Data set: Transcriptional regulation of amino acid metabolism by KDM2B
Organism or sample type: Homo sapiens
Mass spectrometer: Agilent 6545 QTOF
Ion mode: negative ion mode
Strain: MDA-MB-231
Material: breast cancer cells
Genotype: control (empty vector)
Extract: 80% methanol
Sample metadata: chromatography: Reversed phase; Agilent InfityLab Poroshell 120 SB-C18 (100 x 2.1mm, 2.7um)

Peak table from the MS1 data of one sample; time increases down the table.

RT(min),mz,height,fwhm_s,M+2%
1.83,160.841,4.0e4,18,-
1.84,660.156,9.6e4,4,-
1.84,231.098,7.7e4,4,-
1.84,166.050,7.2e4,3,-
1.84,368.079,5.3e4,3,-
1.84,603.965,4.1e4,7,-
1.84,266.905,3.8e4,6,-
1.86,204.042,2.8e5,4,-
1.86,154.927,2.7e5,11,-
1.86,198.917,2.0e5,10,-
1.86,150.055,1.9e5,4,-
1.86,164.956,1.8e5,9,-
1.86,234.894,9.4e4,10,-
1.86,206.040,9.3e4,4,-
1.86,232.082,7.0e4,4,-
1.86,244.923,5.4e4,9,-
1.86,604.905,4.9e4,9,-
1.87,500.119,2.5e5,6,-
1.87,526.089,2.4e5,5,38
1.87,142.995,2.2e5,9,-
1.87,566.108,2.0e5,6,-
1.87,548.071,1.2e5,6,47
1.87,558.098,9.9e4,4,-
1.87,154.061,6.5e4,4,-
1.87,937.268,5.5e4,4,-
1.87,162.838,3.9e4,13,-
1.88,358.076,1.2e5,4,-
1.88,348.047,1.2e5,6,-
1.88,113.988,6.3e4,18,-
1.88,350.044,4.3e4,4,-
1.89,646.074,1.3e5,6,-
1.89,755.076,1.2e5,10,-
1.89,310.096,7.9e4,4,-
1.89,388.066,7.2e4,6,-
1.89,504.108,5.7e4,5,-
1.89,498.141,3.7e4,4,-
1.90,200.056,1.5e5,6,-
1.90,288.120,1.4e5,5,-
1.90,326.092,1.3e5,6,-
1.90,267.066,7.5e4,5,-
1.90,438.119,5.2e4,5,-
1.90,567.111,4.9e4,4,-
1.90,421.104,4.3e4,7,-
1.90,788.097,4.1e4,4,-
1.90,270.005,4.1e4,4,-
1.90,680.112,4.0e4,4,-
1.92,188.092,2.7e5,3,-
1.92,245.078,2.2e5,11,-
1.92,204.033,1.9e5,6,-
1.92,240.048,1.4e5,9,-
1.92,619.154,1.1e5,4,-
1.92,641.136,6.7e4,3,-
1.92,394.977,4.3e4,6,-
1.93,327.960,2.5e5,6,-
1.93,441.113,2.2e5,5,-
1.93,330.061,1.4e5,4,-
1.93,358.126,7.8e4,4,-
1.93,115.039,7.0e4,5,-
1.93,891.225,5.9e4,4,-
1.93,244.130,5.9e4,3,-
1.93,342.044,5.6e4,5,-
1.93,554.019,5.1e4,6,-
1.93,341.030,4.9e4,7,-
1.93,592.138,4.2e4,4,-
1.94,295.034,3.3e5,5,-
1.94,174.040,2.8e5,6,-
1.94,581.109,1.1e5,4,-
1.94,98.948,1.1e5,14,-
1.94,231.030,1.1e5,6,-
1.94,158.045,9.7e4,3,-
1.94,419.131,7.8e4,4,-
1.94,227.960,7.8e4,5,-
1.94,205.052,7.2e4,9,-
1.94,349.943,6.1e4,6,-
1.94,678.995,5.2e4,6,-
1.94,577.048,4.3e4,5,-
1.94,237.042,4.2e4,8,-
1.94,125.129,3.6e4,5,-
1.95,175.041,2.6e5,21,-
1.95,84.950,2.2e5,6,-
1.95,554.124,2.0e5,5,-
1.95,126.019,1.8e5,5,-
1.95,657.014,1.0e5,7,-
1.95,263.071,9.9e4,4,-
1.95,399.018,7.9e4,6,-
1.95,242.028,7.3e4,6,-
1.95,82.028,6.8e4,6,-
1.95,124.006,5.8e4,18,-
1.95,457.101,5.2e4,7,-
1.95,104.034,4.6e4,53,-
1.95,311.101,4.2e4,3,-
1.95,234.060,4.0e4,7,-
1.95,408.109,3.8e4,10,-
1.95,357.003,3.8e4,5,-
1.96,347.047,1.9e5,6,-
1.96,100.007,1.2e5,14,-
1.96,595.095,9.3e4,7,-
1.96,201.967,8.9e4,7,-
1.96,593.042,8.0e4,5,-
1.96,137.034,6.7e4,4,-
1.96,427.025,6.4e4,12,-
1.96,687.943,5.2e4,6,-
1.96,488.044,5.2e4,6,-
1.96,102.018,4.8e4,16,-
1.96,490.494,4.5e4,7,-
1.96,407.123,4.5e4,6,-
1.96,201.801,4.1e4,6,-
1.97,195.810,3.3e5,6,-
1.97,288.877,3.1e5,8,-
1.97,290.874,3.0e5,8,35
1.97,337.019,2.5e5,7,-
1.97,199.804,1.8e5,7,-
1.97,600.031,1.1e5,8,-
1.97,460.044,8.3e4,8,-
1.97,213.012,7.8e4,3,-
1.97,211.996,7.6e4,8,-
1.97,435.119,6.4e4,5,-
1.97,542.047,6.2e4,9,-
1.97,162.985,5.7e4,3,-
1.97,178.015,5.1e4,16,-
1.97,106.021,5.0e4,74,-
1.97,617.077,4.9e4,6,-
1.97,845.184,4.0e4,7,-
1.97,867.166,3.9e4,3,-
1.99,176.036,2.0e5,15,-
1.99,466.051,1.5e5,9,-
1.99,268.050,5.6e4,4,-
1.99,622.014,3.9e4,8,-
2.00,264.010,1.1e5,9,-
2.00,311.087,1.0e5,3,-
2.00,438.082,8.1e4,6,-
2.00,520.065,5.2e4,9,-
2.00,243.952,5.2e4,8,-
2.00,253.981,6.8e4,9,-
2.02,400.079,2.7e5,4,-
2.02,116.034,2.3e5,5,-
2.02,321.076,2.3e5,5,-
2.02,258.182,1.5e5,4,-
2.02,154.927,1.2e5,4,-
2.02,275.089,1.2e5,6,-
2.02,218.020,7.3e4,4,-
2.02,368.144,6.1e4,3,-
2.02,228.048,6.0e4,2,-
2.02,92.005,5.7e4,71,-
2.02,190.001,5.6e4,11,-
2.02,593.135,5.0e4,3,-
2.02,180.972,4.0e4,4,-
2.02,92.927,2.3e5,4,-
2.02,94.924,1.4e5,4,-
2.02,157.011,1.1e5,6,-
2.02,164.956,8.9e4,5,-
2.02,410.088,8.2e4,5,-
2.03,285.106,8.3e4,3,-
2.03,315.096,5.5e4,2,-
2.03,253.096,5.4e4,3,-
2.03,277.075,4.2e4,2,-
2.05,339.080,1.4e5,3,-
2.05,244.046,1.2e5,4,-
2.05,600.173,6.0e4,6,-
2.05,569.558,5.0e4,6,-
2.05,589.144,4.2e4,4,-
2.06,655.109,2.0e5,7,11
2.06,182.990,2.0e5,7,-
2.06,292.048,1.6e5,6,-
2.06,346.057,1.5e5,12,-
2.06,308.015,1.1e5,6,-
2.06,387.982,6.2e4,6,-
2.06,291.052,4.6e4,5,-
2.06,585.023,3.7e4,5,-
2.07,338.067,3.0e5,5,-
2.07,322.072,1.5e5,4,-
2.07,917.219,1.4e5,3,-
2.07,278.026,1.1e5,4,-
2.07,100.075,1.0e5,4,-
2.07,354.062,7.2e4,6,-
2.07,864.643,7.0e4,3,-
2.07,287.982,6.6e4,6,-
2.07,304.061,6.5e4,4,-
2.07,214.052,6.2e4,6,-
2.07,844.172,5.4e4,4,-
2.07,300.070,4.5e4,3,-
2.08,102.055,2.7e5,6,-
2.08,286.033,2.7e5,6,-
2.08,709.121,1.8e5,5,-
2.08,272.018,1.5e5,6,-
2.08,326.049,1.5e5,5,-
2.08,421.084,1.2e5,6,-
2.08,789.090,1.1e5,5,-
2.08,365.999,1.1e5,6,-
2.08,231.014,9.2e4,5,-
2.08,731.103,6.6e4,5,-
2.08,224.032,5.8e4,6,-
2.08,822.191,5.6e4,3,-
2.08,928.211,5.4e4,3,-
2.08,717.035,5.2e4,5,-
2.08,415.076,4.4e4,3,-
2.08,217.015,4.3e4,10,-
2.09,649.100,1.3e5,5,-
2.09,397.092,1.3e5,4,-
2.09,267.997,9.0e4,6,-
2.09,163.024,8.6e4,4,-
2.09,277.086,5.3e4,2,-
2.09,558.567,4.0e4,5,-
2.12,84.950,1.2e5,16,-
2.12,293.082,1.1e5,7,-
2.12,264.028,7.5e4,6,-
2.12,413.094,7.5e4,4,-
2.12,126.055,4.7e4,6,-
2.12,274.015,3.7e4,7,-
2.13,299.037,3.6e5,5,-
2.13,424.136,3.3e5,4,-
2.13,391.113,2.5e5,4,-
2.13,212.056,1.7e5,4,-
2.13,359.073,1.6e5,4,-
2.13,133.013,1.4e5,12,-
2.13,111.019,1.3e5,8,-
2.13,531.109,1.3e5,5,-
2.13,228.087,9.3e4,4,-
2.13,296.077,7.9e4,3,-
2.13,338.988,6.7e4,25,-
2.13,379.991,6.2e4,4,-
2.13,333.094,5.7e4,4,-
2.13,451.109,5.5e4,5,-
2.13,553.090,5.5e4,3,-
2.14,262.057,2.4e5,5,-
2.14,216.042,2.1e5,4,-
2.14,226.072,1.8e5,4,-
2.14,205.035,1.5e5,6,-
2.14,572.118,1.4e5,4,-
2.14,150.055,1.3e5,4,-
2.14,341.039,8.8e4,4,-
2.14,131.034,7.8e4,19,-
2.14,357.055,7.7e4,4,-
2.14,218.040,7.5e4,3,-
2.14,230.066,7.0e4,4,-
2.14,932.214,5.8e4,4,-
2.14,586.177,4.7e4,4,-
2.14,253.999,4.6e4,6,-
2.14,441.081,4.6e4,5,-
2.14,954.195,3.9e4,2,-
2.14,739.976,3.8e4,5,-
2.15,110.023,2.7e5,6,-
2.15,307.060,1.4e5,6,-
2.15,300.026,9.2e4,6,-
2.15,545.099,8.5e4,4,-
2.15,327.024,7.7e4,4,-
2.15,420.097,3.7e4,6,-
2.16,663.114,3.1e5,5,10
2.16,435.119,2.7e5,6,-
2.16,404.065,1.2e5,5,-
2.16,523.118,8.0e4,4,-
2.16,284.041,7.4e4,6,-
2.16,187.108,5.7e4,4,-
2.16,345.062,4.0e4,4,-
2.16,172.061,3.7e4,6,-
2.18,498.006,2.2e5,5,-
2.18,418.041,2.0e5,6,-
2.18,410.032,1.3e5,6,-
2.18,358.018,1.3e5,6,-
2.18,685.097,8.5e4,4,-
2.18,519.988,7.0e4,5,-
2.18,316.042,6.0e4,7,-
2.18,328.048,5.7e4,4,-
2.18,533.173,4.4e4,5,-
2.18,581.093,4.2e4,4,-
2.18,214.996,3.8e4,4,-
2.19,99.007,2.8e5,6,-
2.19,185.006,2.0e5,5,-
2.19,400.003,1.1e5,6,-
2.19,330.035,9.6e4,4,-
2.19,440.022,9.0e4,6,-
2.19,251.071,6.6e4,4,-
2.19,257.028,6.0e4,4,-
2.19,282.005,4.8e4,5,-
2.19,667.172,4.2e4,4,-
2.20,294.059,2.9e5,5,8
2.20,219.031,4.2e4,31,-
2.22,485.101,2.7e5,6,-
2.22,503.068,5.1e4,5,33
2.22,624.152,4.3e4,4,-
2.23,245.114,2.2e5,5,-
2.23,261.028,1.5e5,5,-
2.26,102.955,2.9e5,34,-
2.26,584.140,1.3e5,10,6
2.26,144.029,1.1e5,4,-
2.26,157.011,9.7e4,34,-
2.26,403.129,6.7e4,4,-
2.26,361.043,5.1e4,5,-
2.26,206.048,7.0e4,11,-
2.26,178.016,6.8e4,64,-
2.28,94.924,1.8e5,33,-
2.28,118.050,1.2e5,53,-
2.28,231.135,7.1e4,4,-
2.28,201.801,5.5e4,5,-
2.28,213.889,3.9e4,4,-
2.29,92.927,2.5e5,33,-
2.29,453.067,8.9e4,6,-
2.29,132.945,8.1e4,7,-
2.29,139.006,6.1e4,7,-
2.29,235.926,4.9e4,9,-
2.30,189.021,1.7e5,63,-
2.30,154.927,1.0e5,33,-
2.30,543.966,6.0e4,37,-
2.31,380.048,4.1e4,5,-
2.32,378.051,1.2e5,3,-
2.32,364.119,1.1e5,5,-
2.32,418.071,1.0e5,5,-
2.32,641.192,9.3e4,4,11
2.32,217.119,7.1e4,3,-
2.32,400.033,6.0e4,5,-
2.32,498.035,5.7e4,5,-
2.32,663.174,4.0e4,3,-
2.33,262.039,6.3e4,6,-
2.34,336.087,2.9e5,8,4
2.34,386.096,1.6e5,4,-
2.34,229.082,1.3e5,4,-
2.34,144.034,1.0e5,35,-
2.34,174.044,1.0e5,21,-
2.34,410.062,8.7e4,5,-
2.34,795.180,6.0e4,6,20
2.34,290.089,4.2e4,5,-
2.35,258.146,2.5e5,4,-
2.35,220.064,1.2e5,4,-
2.35,164.956,1.1e5,24,-
2.35,276.017,9.5e4,6,12
2.35,166.027,9.1e4,4,-
2.35,205.052,7.5e4,50,-
2.35,173.045,7.4e4,5,-
2.35,356.068,6.9e4,6,-
2.35,123.009,5.2e4,9,-
2.35,513.097,5.1e4,5,-
2.35,180.972,4.8e4,29,-
2.35,234.078,4.7e4,4,-
2.35,156.083,3.8e4,4,-
2.35,248.023,3.7e4,17,-
2.37,198.917,9.2e4,25,-
2.37,98.948,7.9e4,81,-
2.37,160.097,5.7e4,4,-
2.37,160.841,5.5e4,14,-
2.37,260.046,5.1e4,6,-
2.37,235.021,4.6e4,2,-
2.37,219.027,4.4e4,3,-
2.37,283.164,4.3e4,4,-
2.37,689.996,4.3e4,6,-
2.37,284.025,3.8e4,6,-
2.37,265.989,3.7e4,6,-
2.37,196.074,3.7e4,4,-
2.37,218.030,5.5e4,4,-
2.37,120.014,5.5e4,6,-
2.38,231.098,1.1e5,5,-
2.38,112.039,4.2e4,28,-
2.39,289.058,4.3e4,14,-
2.41,309.109,3.0e5,4,-
2.41,190.017,2.4e5,4,-
2.42,219.080,5.6e4,3,-
2.42,235.071,4.3e4,4,-
2.42,360.086,5.9e4,4,-
2.42,626.146,4.3e4,6,-
2.42,561.058,4.2e4,4,-
2.44,451.102,3.2e5,4,4
2.44,441.074,2.7e5,4,-
2.44,481.092,1.3e5,4,-
2.44,767.237,1.2e5,3,13
2.44,348.088,1.1e5,5,-
2.44,443.071,9.7e4,4,-
2.44,446.110,6.8e4,4,-
2.44,409.111,4.6e4,4,-
2.44,519.089,3.8e4,5,-
2.45,246.061,6.2e4,5,-
2.45,235.926,4.1e4,5,-
2.45,197.807,1.9e5,6,-
2.45,195.810,1.8e5,5,-
2.45,399.109,1.0e5,6,-
2.45,199.804,9.9e4,6,-
2.49,359.092,2.1e5,5,-
2.49,252.088,1.4e5,5,-
2.49,506.156,9.1e4,6,4
2.49,292.043,7.1e4,7,-
2.50,207.031,1.0e5,90,-
2.50,133.030,7.5e4,14,-
2.50,236.093,4.9e4,3,-
2.52,190.998,2.6e5,10,-
2.52,176.036,2.5e5,139,-
2.52,198.074,2.3e5,6,-
2.52,190.001,1.8e5,4,-
2.52,162.076,1.5e5,2,-
2.52,146.025,1.4e5,11,-
2.52,276.017,1.0e5,7,-
2.52,433.194,9.2e4,4,-
2.52,289.105,7.9e4,3,-
2.52,160.097,7.8e4,3,-
2.52,172.061,2.0e5,4,-
2.52,161.025,1.9e5,17,-
2.52,147.010,1.4e5,22,-
2.52,203.034,1.1e5,5,-
2.52,435.119,9.9e4,6,-
2.52,202.038,7.9e4,5,-
2.52,173.045,7.5e4,4,-
2.52,260.046,6.5e4,6,-
2.52,226.053,6.5e4,4,-
